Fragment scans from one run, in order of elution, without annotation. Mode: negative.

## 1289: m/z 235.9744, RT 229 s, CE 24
59.013	100
60.016	2
191.983	8
207.953	4
208.950	2
235.975	4

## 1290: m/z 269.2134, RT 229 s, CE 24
59.013	91
269.213	100

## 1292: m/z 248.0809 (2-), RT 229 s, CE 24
66.632	3
100.702	4
102.342	4
143.596	4
149.415	4
168.020	4
191.480	5
248.080	100
251.812	5
348.191	4

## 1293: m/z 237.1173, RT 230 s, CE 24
59.013	100
60.016	3
96.959	2
191.983	8
237.116	8

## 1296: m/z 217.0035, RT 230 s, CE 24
59.013	100
60.016	2
138.044	2
174.992	47
175.995	3
203.908	3
215.010	4
215.053	3
217.003	49

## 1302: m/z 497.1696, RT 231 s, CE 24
61.306	14
72.835	13
89.859	16
92.755	16
245.289	16
497.169	100

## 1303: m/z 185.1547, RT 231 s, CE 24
59.013	11
113.073	11
141.091	16
141.127	12
159.015	19
159.088	10
185.154	100

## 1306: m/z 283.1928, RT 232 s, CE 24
63.980	17
97.016	41
162.865	22
167.213	22
201.026	33
239.202	51
242.890	22
264.198	33
281.249	87
283.192	100

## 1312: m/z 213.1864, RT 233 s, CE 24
59.013	5
61.988	5
78.958	6
119.930	6
162.152	5
168.989	8
174.823	6
180.859	18
213.186	100

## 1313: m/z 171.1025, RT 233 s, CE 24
64.018	7
82.989	8
89.023	19
103.956	9
127.112	30
171.102	100

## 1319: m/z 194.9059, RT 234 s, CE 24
127.934	10
144.863	11
176.895	28
194.906	100

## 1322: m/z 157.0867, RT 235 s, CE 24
53.935	5
59.012	24
62.910	5
91.947	5
98.938	7
99.925	6
100.932	32
113.096	21
113.925	15
115.920	100
116.927	7
139.076	7
148.835	6
157.086	61

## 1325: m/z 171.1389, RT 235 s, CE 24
59.012	11
61.930	8
69.053	8
71.049	12
89.023	16
125.096	11
127.112	29
171.139	100

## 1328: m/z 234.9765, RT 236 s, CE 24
59.013	100
191.984	8
207.951	4
234.976	3

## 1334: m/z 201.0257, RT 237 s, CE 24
59.013	100
60.016	3
61.048	3
99.925	5
116.927	9
138.159	3
142.952	3
157.035	11
159.015	3
199.133	7
199.170	25
201.025	29

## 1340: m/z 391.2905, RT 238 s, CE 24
51.661	11
59.013	100
114.394	13
242.642	13
349.007	15
357.699	13

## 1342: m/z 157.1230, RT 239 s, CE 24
57.974	4
59.013	16
69.000	3
95.048	3
96.869	3
98.938	5
99.924	5
100.933	18
113.096	10
113.926	17
115.920	58
116.928	4
139.075	4
157.123	100

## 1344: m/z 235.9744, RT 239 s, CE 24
59.013	100
191.984	7
207.952	2
208.951	3
235.974	3

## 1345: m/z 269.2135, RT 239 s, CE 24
59.013	88
59.015	16
81.064	12
95.001	14
96.092	14
167.943	15
187.009	17
267.235	21
269.213	100

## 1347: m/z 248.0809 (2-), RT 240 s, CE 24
66.492	10
75.498	10
77.316	10
77.914	10
80.667	9
83.829	12
90.816	9
92.075	14
100.161	11
125.314	10
146.527	11
239.669	12
248.080	100
271.842	11
437.340	12

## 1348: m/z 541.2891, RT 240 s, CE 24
55.993	51
101.024	64
252.112	72
446.234	61
481.268	100

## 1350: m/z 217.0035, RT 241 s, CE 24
59.013	100
62.913	2
72.897	2
174.992	58
175.996	3
187.188	3
191.097	2
215.011	4
215.164	3
217.003	54

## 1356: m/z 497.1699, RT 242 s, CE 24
64.083	33
68.036	30
117.859	38
117.867	36
167.042	42
233.788	42
234.931	44
236.965	41
254.954	38
379.865	48
497.168	100

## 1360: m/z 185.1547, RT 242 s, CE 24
59.013	16
89.986	11
105.855	10
107.083	12
115.920	23
159.014	35
185.154	100

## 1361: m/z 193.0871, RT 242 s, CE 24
59.012	25
101.129	14
191.108	47
193.087	100

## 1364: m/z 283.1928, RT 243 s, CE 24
59.012	19
97.015	44
173.128	19
239.202	49
264.197	42
281.249	79
283.189	100

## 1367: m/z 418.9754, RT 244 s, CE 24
64.435	48
73.168	62
83.348	69
90.129	57
92.075	100
94.713	51
101.298	65
123.341	57

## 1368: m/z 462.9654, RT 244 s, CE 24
57.947	86
75.004	80
105.068	76
105.950	73
109.060	68
116.973	85
168.989	100

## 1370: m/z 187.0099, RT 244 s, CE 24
53.925	6
59.013	34
143.019	8
159.014	100
159.893	11
160.015	13
185.118	23
185.155	45
187.010	16

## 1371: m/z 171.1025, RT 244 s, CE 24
59.012	8
70.054	8
75.948	8
83.024	11
89.023	22
92.076	7
127.075	10
127.112	39
144.998	9
157.951	8
169.086	12
169.099	9
169.123	18
171.102	100

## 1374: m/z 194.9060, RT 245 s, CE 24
90.947	12
96.073	13
162.893	13
172.994	13
176.895	45
193.087	39
194.906	100

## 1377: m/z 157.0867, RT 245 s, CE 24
57.974	6
59.013	30
64.910	4
98.938	7
99.100	6
100.933	28
113.096	11
113.925	25
114.933	6
115.920	100
157.087	41

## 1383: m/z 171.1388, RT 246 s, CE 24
59.012	10
59.948	6
64.996	6
71.049	10
89.023	17
127.112	24
133.007	7
171.139	100

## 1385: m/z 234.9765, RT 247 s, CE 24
59.013	100
191.983	9
207.953	5
208.949	2
234.976	2

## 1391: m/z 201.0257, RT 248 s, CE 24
52.915	3
59.013	100
91.865	4
116.927	11
137.824	3
139.040	3
157.035	11
158.035	4
159.894	4
199.038	4
199.135	5
199.170	31
201.025	25

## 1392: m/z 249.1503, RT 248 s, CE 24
61.987	10
89.007	9
249.151	100

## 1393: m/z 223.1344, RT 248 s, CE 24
59.013	70
90.932	10
91.920	11
102.980	10
141.016	12
146.002	9
166.063	18
174.955	22
176.950	21
177.968	66
195.139	34
211.030	9
223.134	100

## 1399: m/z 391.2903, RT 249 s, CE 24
59.013	100
234.219	11
269.817	10
347.678	12
378.017	11

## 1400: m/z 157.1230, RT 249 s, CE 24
57.033	3
57.974	7
59.013	16
70.964	3
99.925	3
100.932	20
110.880	3
113.096	14
113.925	10
115.920	71
116.927	5
139.076	5
157.123	100

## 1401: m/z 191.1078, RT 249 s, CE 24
59.012	16
95.956	8
98.994	7
128.020	8
136.024	7
160.976	35
185.008	7
188.971	8
191.107	100

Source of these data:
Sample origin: Homo sapiens
Mass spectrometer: Thermo Q Exactive Orbitrap
Preparation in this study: Cells extracted with cold methanol (2e6 cells/mL), 30 min at -20C, clarified by centrifugation. Reversed-phase UPLC HSS T3, Q Exactive Orbitrap, top10 DDA, positive and negative modes; LipidSearch.
Sample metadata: material: cultured cells; strain: THP1; genotype: IFITM3 overexpression; chromatography: Reversed phase; ACQUITY UPLC HSS T3 (150 x 2.1mm,1.8um); group: THP1 Oe-IFITM3
Project: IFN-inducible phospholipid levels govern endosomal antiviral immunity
